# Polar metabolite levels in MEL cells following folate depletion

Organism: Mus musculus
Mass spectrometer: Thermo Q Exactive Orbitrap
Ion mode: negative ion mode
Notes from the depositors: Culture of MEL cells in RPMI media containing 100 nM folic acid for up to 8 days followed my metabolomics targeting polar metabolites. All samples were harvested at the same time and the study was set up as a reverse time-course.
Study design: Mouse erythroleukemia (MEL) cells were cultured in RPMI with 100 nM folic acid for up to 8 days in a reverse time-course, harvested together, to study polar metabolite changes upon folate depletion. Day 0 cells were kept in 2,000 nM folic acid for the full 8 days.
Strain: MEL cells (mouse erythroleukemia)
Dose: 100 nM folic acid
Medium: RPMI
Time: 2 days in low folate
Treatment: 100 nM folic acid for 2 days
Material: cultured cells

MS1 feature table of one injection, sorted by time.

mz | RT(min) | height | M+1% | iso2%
410.565 | 7.31 | 7.2e4 | - | -
134.046 | 7.31 | 5.9e4 | - | -
116.935 | 7.31 | 5.7e4 | - | -
112.004 | 7.31 | 5.0e4 | - | -
166.997 | 7.31 | 4.2e4 | - | -
282.253 | 7.31 | 4.0e4 | - | -
340.205 | 7.31 | 3.6e4 | - | -
408.048 | 7.31 | 3.4e4 | - | -
173.057 | 7.35 | 5.2e5 | - | -
187.098 | 7.35 | 2.5e5 | - | -
125.900 | 7.35 | 1.2e5 | - | -
290.100 | 7.35 | 9.9e4 | - | -
127.898 | 7.35 | 6.6e4 | - | -
128.981 | 7.35 | 3.2e4 | - | -
372.972 | 7.39 | 1.9e5 | - | -
191.028 | 7.39 | 1.3e5 | - | -
129.024 | 7.39 | 1.2e5 | - | -
114.936 | 7.39 | 1.1e5 | - | -
217.017 | 7.39 | 1.1e5 | - | -
164.058 | 7.39 | 1.1e5 | - | -
212.018 | 7.39 | 1.0e5 | - | -
238.095 | 7.39 | 9.2e4 | - | -
369.009 | 7.39 | 7.5e4 | - | -
365.085 | 7.39 | 6.4e4 | - | -
281.016 | 7.39 | 5.8e4 | - | -
151.027 | 7.39 | 5.7e4 | - | -
213.016 | 7.39 | 5.2e4 | - | -
372.027 | 7.39 | 4.9e4 | - | -
235.028 | 7.39 | 4.3e4 | - | -
160.062 | 7.39 | 3.7e4 | - | -
221.155 | 7.39 | 3.6e4 | - | -
294.994 | 7.43 | 4.7e5 | - | -
115.004 | 7.43 | 3.9e5 | - | -
122.968 | 7.43 | 2.2e5 | - | -
114.060 | 7.43 | 1.9e5 | - | -
373.023 | 7.43 | 1.7e5 | - | -
293.998 | 7.43 | 1.4e5 | - | -
154.037 | 7.43 | 8.0e4 | - | -
114.097 | 7.43 | 7.0e4 | - | -
261.006 | 7.43 | 6.7e4 | - | -
325.069 | 7.43 | 6.4e4 | - | -
119.067 | 7.43 | 5.3e4 | - | -
318.933 | 7.43 | 5.2e4 | - | -
113.992 | 7.43 | 5.1e4 | - | -
389.054 | 7.43 | 4.8e4 | - | -
168.955 | 7.43 | 4.4e4 | - | -
122.025 | 7.43 | 4.2e4 | - | -
485.205 | 7.43 | 3.9e4 | - | -
86.025 | 7.43 | 3.4e4 | - | -
140.979 | 7.43 | 3.4e4 | - | -
343.030 | 7.43 | 3.4e4 | - | -
365.056 | 7.43 | 3.1e4 | - | -
211.035 | 7.43 | 2.6e4 | - | -
784.157 | 7.47 | 4.9e5 | 35 | -
391.573 | 7.47 | 3.6e5 | 36 | -
390.038 | 7.47 | 2.7e5 | - | -
390.050 | 7.47 | 1.9e5 | - | -
126.905 | 7.47 | 1.3e5 | - | -
115.053 | 7.47 | 1.2e5 | - | -
129.025 | 7.47 | 1.2e5 | - | -
172.047 | 7.47 | 9.5e4 | - | -
284.268 | 7.47 | 6.3e4 | - | -
376.120 | 7.47 | 5.8e4 | - | -
154.049 | 7.47 | 5.5e4 | - | -
109.041 | 7.47 | 4.8e4 | - | -
88.012 | 7.47 | 4.3e4 | - | -
192.046 | 7.47 | 4.2e4 | - | -
129.059 | 7.47 | 3.8e4 | - | -
188.021 | 7.47 | 3.5e4 | - | -
129.068 | 7.47 | 3.3e4 | - | -
194.992 | 7.50 | 2.6e5 | - | -
213.002 | 7.50 | 1.5e5 | - | -
191.029 | 7.50 | 1.3e5 | - | -
160.950 | 7.50 | 1.1e5 | - | -
142.051 | 7.50 | 7.9e4 | - | -
230.079 | 7.50 | 6.9e4 | - | -
114.016 | 7.50 | 6.8e4 | - | -
387.020 | 7.50 | 6.1e4 | - | -
151.002 | 7.50 | 5.7e4 | - | -
80.012 | 7.50 | 5.0e4 | - | -
142.015 | 7.50 | 5.0e4 | - | -
86.033 | 7.50 | 5.0e4 | - | -
281.151 | 7.50 | 4.6e4 | - | -
371.976 | 7.50 | 4.6e4 | - | -
211.098 | 7.50 | 4.5e4 | - | -
163.113 | 7.50 | 4.3e4 | - | -
173.082 | 7.50 | 4.1e4 | - | -
107.934 | 7.50 | 3.7e4 | - | -
429.153 | 7.50 | 3.5e4 | - | -
228.206 | 7.50 | 3.4e4 | - | -
201.078 | 7.50 | 3.3e4 | - | -
137.105 | 7.50 | 3.3e4 | - | -
96.978 | 7.54 | 2.4e5 | - | -
125.900 | 7.54 | 1.0e5 | - | -
228.052 | 7.54 | 1.0e5 | - | -
187.109 | 7.54 | 5.4e4 | - | -
267.234 | 7.54 | 4.9e4 | - | -
128.971 | 7.54 | 3.1e4 | - | -
144.976 | 7.58 | 2.7e5 | - | -
392.049 | 7.58 | 1.1e5 | - | -
205.036 | 7.58 | 6.4e4 | - | -
152.036 | 7.58 | 5.8e4 | - | -
157.051 | 7.58 | 5.3e4 | - | -
325.167 | 7.58 | 3.8e4 | - | -
163.062 | 7.58 | 3.7e4 | - | -
238.129 | 7.58 | 3.2e4 | - | -
420.146 | 7.62 | 4.6e5 | 17 | -
137.987 | 7.62 | 7.3e4 | - | -
166.997 | 7.62 | 4.8e4 | - | -
302.137 | 7.62 | 4.7e4 | - | -
192.040 | 7.62 | 3.7e4 | - | -
127.077 | 7.62 | 3.6e4 | - | -
293.035 | 7.62 | 3.3e4 | - | -
277.182 | 7.62 | 2.8e4 | - | -
186.087 | 7.66 | 2.7e5 | - | -
261.062 | 7.66 | 2.3e5 | - | -
215.013 | 7.66 | 8.5e4 | - | -
172.971 | 7.66 | 7.8e4 | - | -
372.095 | 7.66 | 7.3e4 | - | -
242.042 | 7.66 | 5.7e4 | - | -
376.066 | 7.66 | 5.5e4 | - | -
279.100 | 7.66 | 4.7e4 | - | -
383.124 | 7.66 | 4.7e4 | - | -
400.075 | 7.66 | 4.5e4 | - | -
269.213 | 7.66 | 4.3e4 | - | -
191.108 | 7.66 | 4.1e4 | - | -
485.205 | 7.66 | 3.8e4 | - | -
303.037 | 7.66 | 3.7e4 | - | -
279.234 | 7.66 | 3.6e4 | - | -
129.068 | 7.66 | 3.6e4 | - | -
236.106 | 7.66 | 3.1e4 | - | -
204.088 | 7.69 | 4.9e5 | 8 | -
202.049 | 7.69 | 4.8e5 | 8 | -
212.076 | 7.69 | 3.0e5 | - | -
189.091 | 7.69 | 2.4e5 | - | -
135.945 | 7.69 | 1.4e5 | - | -
218.023 | 7.69 | 7.7e4 | - | -
312.173 | 7.69 | 7.7e4 | - | -
354.085 | 7.69 | 7.1e4 | - | -
72.970 | 7.69 | 6.3e4 | - | -
180.075 | 7.69 | 5.6e4 | - | -
174.041 | 7.69 | 5.2e4 | - | -
112.041 | 7.69 | 5.0e4 | - | -
235.122 | 7.69 | 4.9e4 | - | -
132.031 | 7.69 | 4.5e4 | - | -
220.047 | 7.69 | 4.5e4 | - | -
156.067 | 7.69 | 3.5e4 | - | -
382.122 | 7.69 | 3.5e4 | - | -
245.115 | 7.69 | 3.1e4 | - | -
129.059 | 7.69 | 2.8e4 | - | -
103.999 | 7.73 | 2.6e5 | - | -
162.041 | 7.73 | 9.9e4 | - | -
117.056 | 7.73 | 4.8e4 | - | -
163.041 | 7.73 | 4.7e4 | - | -
147.067 | 7.73 | 4.5e4 | - | -
179.035 | 7.73 | 4.4e4 | - | -
129.026 | 7.73 | 3.8e4 | - | -
235.171 | 7.73 | 3.6e4 | - | -
266.071 | 7.77 | 1.0e5 | - | -
105.936 | 7.77 | 8.5e4 | - | -
305.033 | 7.77 | 7.8e4 | - | -
80.965 | 7.77 | 7.8e4 | - | -
412.111 | 7.77 | 6.4e4 | - | -
188.940 | 7.77 | 5.5e4 | - | -
216.033 | 7.77 | 5.1e4 | - | -
362.104 | 7.77 | 4.5e4 | - | -
168.051 | 7.77 | 4.0e4 | - | -
123.057 | 7.77 | 3.8e4 | - | -
227.093 | 7.77 | 3.6e4 | - | -
86.025 | 7.77 | 3.4e4 | - | -
365.056 | 7.77 | 3.3e4 | - | -
330.132 | 7.77 | 3.3e4 | - | -
349.032 | 7.77 | 3.2e4 | - | -
182.071 | 7.77 | 2.9e4 | - | -
149.046 | 7.81 | 3.2e5 | - | -
84.009 | 7.81 | 2.7e5 | - | -
297.047 | 7.81 | 9.2e4 | - | -
138.942 | 7.81 | 5.5e4 | - | -
341.074 | 7.81 | 5.5e4 | - | -
140.979 | 7.81 | 4.7e4 | - | -
433.196 | 7.81 | 4.5e4 | - | -
131.018 | 7.81 | 4.4e4 | - | -
221.083 | 7.81 | 4.1e4 | - | -
158.083 | 7.81 | 3.9e4 | - | -
353.037 | 7.81 | 3.0e4 | - | -
237.077 | 7.81 | 2.9e4 | - | -
137.025 | 7.81 | 2.8e4 | - | -
189.052 | 7.81 | 2.6e4 | - | -
270.102 | 7.81 | 2.6e4 | - | -
152.981 | 7.85 | 2.6e5 | - | -
125.901 | 7.85 | 1.0e5 | - | -
222.045 | 7.85 | 7.6e4 | - | -
259.131 | 7.85 | 5.6e4 | - | -
207.013 | 7.85 | 4.5e4 | - | -
192.973 | 7.85 | 4.1e4 | - | -
222.099 | 7.85 | 3.1e4 | - | -
77.970 | 7.85 | 2.8e4 | - | -
96.978 | 7.89 | 2.5e5 | - | -
336.328 | 7.89 | 1.1e5 | - | -
415.043 | 7.89 | 7.5e4 | - | -
